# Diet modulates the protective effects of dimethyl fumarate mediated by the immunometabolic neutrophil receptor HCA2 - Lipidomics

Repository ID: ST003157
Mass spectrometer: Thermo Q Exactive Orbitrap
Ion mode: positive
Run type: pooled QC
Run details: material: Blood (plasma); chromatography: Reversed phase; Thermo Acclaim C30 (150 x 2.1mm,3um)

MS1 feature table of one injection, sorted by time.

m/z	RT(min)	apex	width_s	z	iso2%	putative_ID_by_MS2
628.5511	14.68	5.0e7	12	1	10	TG 34:0, C37H70O6 [M+NH4]+
1244.0233	14.68	1.9e7	12	1	35
824.6505	14.79	2.1e7	15	1	19
903.6524	14.79	1.5e7	18	1	14
813.6841	14.81	6.2e8	15	1	15	SM 42:2;O2, C47H93N2O6P [M+H]+
835.6642	14.81	1.8e8	15	1	14	C47H93N2NaO6P+
1648.3407	14.81	2.6e7	11	1	58
1484.9182	14.86	2.1e7	11	1	41
1501.9451	14.86	1.1e7	11	1	42
772.2737	14.97	2.0e7	12	1	57
816.6475	15.02	2.7e7	25	1	15	PC 38:1, C46H90NO8P [M+H]+
790.6323	15.02	2.6e7	18	1	12	C44H89NO8P+
787.6700	15.11	1.1e8	15	1	13
809.6513	15.11	3.6e7	15	1	12
832.6637	15.23	2.4e7	12	1	15
792.6719	15.23	1.0e7	12	1	16
806.6496	15.44	1.6e7	11	1	15
647.4603	15.61	2.5e7	10	1	11
801.6857	16.01	5.7e7	13	1	14
823.6665	16.01	1.5e7	13	1	14
846.2933	16.09	1.7e7	9	1	70
656.5810	16.31	2.7e8	9	1	10	TG 36:0, C39H74O6 [M+NH4]+
661.5355	16.31	1.8e8	13	1	10	C39H74NaO6+
1300.0836	16.31	1.4e8	9	1	40
439.3766	16.31	6.3e7	9	1	5	C27H51O4+
1295.1286	16.31	1.3e7	9	1	40	C78H152NO12+
677.5091	16.31	1.3e7	13	1	15
670.6107	16.51	1.9e7	9	1	11
630.6185	16.51	9.8e6	9	1	11	Cer 42:2;O2, C42H81NO3 [M+H-H2O]+
815.7008	16.75	1.3e8	14	1	15	SM 42:1;O2, C47H95N2O6P [M+H]+
837.6813	16.75	4.0e7	13	1	14
834.6795	16.90	1.7e7	11	1	16
705.5404	17.59	1.3e7	11	1	14
684.6122	17.61	4.3e8	9	1	11	TG 38:0, C41H78O6 [M+NH4]+
689.5667	17.61	2.0e8	11	1	11	C41H78NaO6+
1356.1464	17.61	1.7e8	9	1	44
467.4079	17.61	1.1e8	9	1	6
439.3767	17.61	3.8e7	9	1	5	C27H52O5 [M+H-H2O]+
1351.1911	17.61	3.0e7	8	1	42
710.6271	17.65	5.2e7	10	1	13	TG 40:1, C43H80O6 [M+NH4]+
1382.1610	17.65	2.8e7	10	1	45
493.4235	17.65	1.1e7	10	1	-	C31H57O4+
715.5825	17.67	3.3e7	11	1	12	C43H80O6 [M+Na]+
495.4395	17.67	9.7e6	10	1	5
736.6445	17.81	3.5e7	10	1	14
519.4401	17.81	1.0e7	8	1	-
741.5991	17.83	4.0e7	10	1	13
672.6265	17.95	2.3e7	10	1	11
632.6340	17.95	1.3e7	8	1	11	Cer 42:1;O2, C42H83NO3 [M+H-H2O]+
817.6099	18.38	3.3e7	10	1	17
812.6551	18.38	1.9e7	8	1	18
795.6288	18.38	1.4e7	8	1	20
966.7534	18.56	1.2e7	12	1	25	C63H96O6 [M+NH4]+
712.6435	18.65	4.8e8	12	1	12	TG 40:0, C43H82O6 [M+NH4]+
738.6584	18.65	3.3e8	12	1	14
717.5982	18.65	1.5e8	14	1	12
495.4393	18.65	1.4e8	12	1	6
1412.2082	18.65	1.0e8	12	1	45
521.4550	18.65	9.9e7	12	1	-	C33H62O5 [M+H-H2O]+
743.6134	18.65	9.8e7	12	1	15
1438.2235	18.65	9.2e7	12	1	49
467.4081	18.65	5.6e7	9	1	6	C29H55O4+
439.3767	18.65	3.6e7	12	1	4	C27H52O5 [M+H-H2O]+
1407.2529	18.65	2.8e7	12	1	44	C86H168NO12+
1433.2683	18.65	2.3e7	9	1	50
1464.2389	18.68	2.2e7	14	1	50
764.6744	18.80	5.5e7	13	1	15
769.6292	18.83	3.8e7	13	1	14
942.7527	18.85	3.9e7	12	1	24	C61H96O6 [M+NH4]+
992.7680	18.85	3.6e7	10	1	27	TG 62:14, C65H98O6 [M+NH4]+
947.7076	18.85	2.1e7	12	1	24
997.7231	18.85	1.9e7	12	1	27
790.6897	18.85	1.5e7	12	1	16	TG 46:3, C49H88O6 [M+NH4]+
816.7068	18.97	7.2e7	11	1	17
821.6613	18.97	5.0e7	11	1	17
968.7690	19.14	9.3e7	10	1	25
918.7536	19.14	6.3e7	19	1	-
973.7233	19.14	5.0e7	10	1	25
923.7083	19.14	3.6e7	16	-	-
924.7115	19.24	2.1e7	19	1	-
892.7384	19.24	1.3e7	15	1	-	C57H94O6 [M+NH4]+
873.6927	19.24	1.2e7	30	1	-
899.7079	19.34	5.5e7	12	1	21
944.7688	19.39	5.4e8	13	1	24	TG 58:10, C61H98O6 [M+NH4]+
949.7228	19.39	1.5e8	13	1	24
894.7530	19.39	1.5e8	22	1	-
842.7215	19.39	1.4e7	22	1	-	TG 50:5, C53H92O6 [M+NH4]+
1876.4569	19.39	1.2e7	10	1	91
965.6960	19.39	1.2e7	13	1	34
816.7056	19.39	1.0e7	13	1	-	TG 48:4, C51H90O6 [M+NH4]+
994.7835	19.48	4.8e7	15	1	-	C65H104NO6+
999.7385	19.48	9.6e6	15	1	-
740.6751	19.52	3.7e8	13	1	14
766.6903	19.52	3.7e8	10	1	15	TG 44:1, C47H88O6 [M+NH4]+
771.6451	19.52	9.3e7	13	1	14	C47H88O6 [M+Na]+
495.4396	19.52	6.0e7	13	1	7
1494.2870	19.52	5.7e7	10	1	50
467.4083	19.52	4.8e7	10	1	5	C29H55O4+
549.4865	19.52	4.8e7	10	1	7	C35H66O5 [M+H-H2O]+
521.4554	19.52	4.4e7	13	1	-	C33H62O5 [M+H-H2O]+
868.7370	19.52	4.3e7	16	1	-
1468.2714	19.52	4.1e7	13	1	53
1520.3024	19.52	2.8e7	13	1	54
1489.3317	19.52	2.0e7	10	1	52
1463.3160	19.52	1.4e7	10	1	49
1515.3472	19.52	9.6e6	10	1	57
745.6299	19.56	9.6e7	13	1	13
523.4712	19.56	6.1e7	13	1	7	C33H64O5 [M+H-H2O]+
1546.3180	19.60	1.5e7	12	1	57
1648.3640	19.60	9.3e6	12	1	73
920.7689	19.65	4.2e8	13	1	22	TG 56:8, C59H98O6 [M+NH4]+
818.7216	19.65	2.1e8	10	1	17
792.7060	19.65	1.6e8	13	1	14
925.7233	19.65	9.2e7	16	1	22
823.6765	19.65	5.2e7	13	1	18
797.6612	19.65	4.3e7	16	1	13
519.4397	19.65	1.6e7	10	1	-
575.5023	19.65	1.2e7	16	1	-	C37H67O4+
970.7842	19.69	2.0e8	16	1	-	C63H104NO6+
975.7391	19.69	4.3e7	16	1	-
844.7378	19.74	1.6e8	14	1	19	TG 50:4, C53H94O6 [M+NH4]+
849.6928	19.74	4.2e7	14	1	19
547.4709	19.74	1.1e7	19	1	-
875.7087	19.78	6.6e7	28	1	18
573.4866	19.78	1.3e7	22	1	-
896.7698	19.88	1.1e9	14	1	21	TG 54:6, C57H98O6 [M+NH4]+
901.7237	19.88	2.0e8	14	1	21
599.5024	19.88	6.9e7	11	1	-
1780.4573	19.88	3.5e7	11	1	76
879.7432	19.88	2.4e7	14	1	22
1775.5030	19.88	1.7e7	11	1	73
1754.4412	19.88	1.2e7	19	1	-
917.6972	19.88	1.1e7	11	-	-
996.7991	19.92	2.6e7	30	1	-	TG 62:12, C65H102O6 [M+NH4]+
1022.8156	19.92	9.7e6	14	1	-	C67H108NO6+
946.7844	19.97	6.3e8	14	1	-
870.7539	19.97	2.8e8	25	1	-	TG 52:5, C55H96O6 [M+NH4]+
1804.4567	19.97	1.1e7	16	1	101
1830.4725	19.97	1.0e7	16	1	92
951.7390	20.01	9.4e7	14	1	-
858.7534	20.10	2.5e7	13	1	20
884.7694	20.10	1.8e7	22	1	-
998.8149	20.15	3.5e7	16	1	-
977.7546	20.15	1.9e7	24	1	-
1807.4753	20.15	1.4e7	13	-	-
922.7843	20.19	9.1e8	13	1	-
794.7222	20.19	6.1e8	13	1	16
820.7378	20.19	4.6e8	13	1	17
972.7997	20.19	1.5e8	11	1	-
927.7386	20.19	1.2e8	13	1	20
799.6769	20.19	7.7e7	13	1	17
521.4555	20.19	7.6e7	13	1	-
825.6925	20.19	5.5e7	13	1	16
577.5176	20.19	5.0e7	11	1	-	C37H69O4+
1577.3691	20.19	2.8e7	8	-	-
1704.4248	20.19	1.9e7	11	1	106
1678.4102	20.19	1.8e7	11	1	-
1571.4106	20.19	1.8e7	8	-	-
1699.4738	20.19	1.3e7	11	1	-
623.5021	20.19	1.3e7	11	1	-
1573.4173	20.19	9.7e6	16	1	15
625.5179	20.19	9.7e6	21	-	-
768.7066	20.24	2.7e8	11	1	15
495.4398	20.24	6.2e7	13	1	8
549.4868	20.24	5.8e7	16	1	-
773.6618	20.24	3.8e7	11	1	16
523.4717	20.24	3.6e7	11	1	-
551.5031	20.24	2.7e7	8	1	-
547.4712	20.24	2.6e7	13	1	-
1602.3806	20.24	2.1e7	11	1	62
1628.3960	20.24	2.1e7	11	1	69
1623.4422	20.24	1.5e7	11	1	58
1597.4265	20.24	1.5e7	11	1	-
1730.4398	20.24	1.1e7	11	1	-
846.7538	20.28	7.4e8	11	1	19
851.7084	20.28	8.5e7	11	1	17
573.4867	20.28	4.6e7	14	1	-
1654.4114	20.28	1.9e7	13	1	75
1675.4704	20.28	1.6e7	13	1	55
1649.4558	20.28	1.3e7	13	1	74
601.5182	20.33	1.5e8	14	1	-
1701.4866	20.33	2.2e7	16	1	63
898.7849	20.37	2.4e9	11	1	21
872.7704	20.37	2.3e9	14	1	20
948.8000	20.37	3.4e8	16	1	-
575.5026	20.37	1.6e8	14	1	-	C37H67O4+
903.7396	20.37	1.5e8	22	1	-
877.7246	20.37	1.5e8	20	1	21
599.5026	20.37	1.3e8	11	1	-
1753.5198	20.37	6.0e7	11	1	81
1758.4739	20.37	5.4e7	14	1	72
1727.5045	20.37	5.1e7	11	1	69
855.7436	20.37	4.7e7	14	1	23
1732.4586	20.37	4.2e7	14	1	64
881.7586	20.37	4.0e7	11	1	22
1779.5337	20.37	3.6e7	11	1	-
1784.4883	20.37	2.8e7	14	1	69
974.8135	20.42	6.4e7	30	1	-	TG 60:9, C63H104O6 [M+NH4]+
1808.4854	20.42	1.3e7	14	1	-
910.7838	20.42	1.2e7	22	1	-
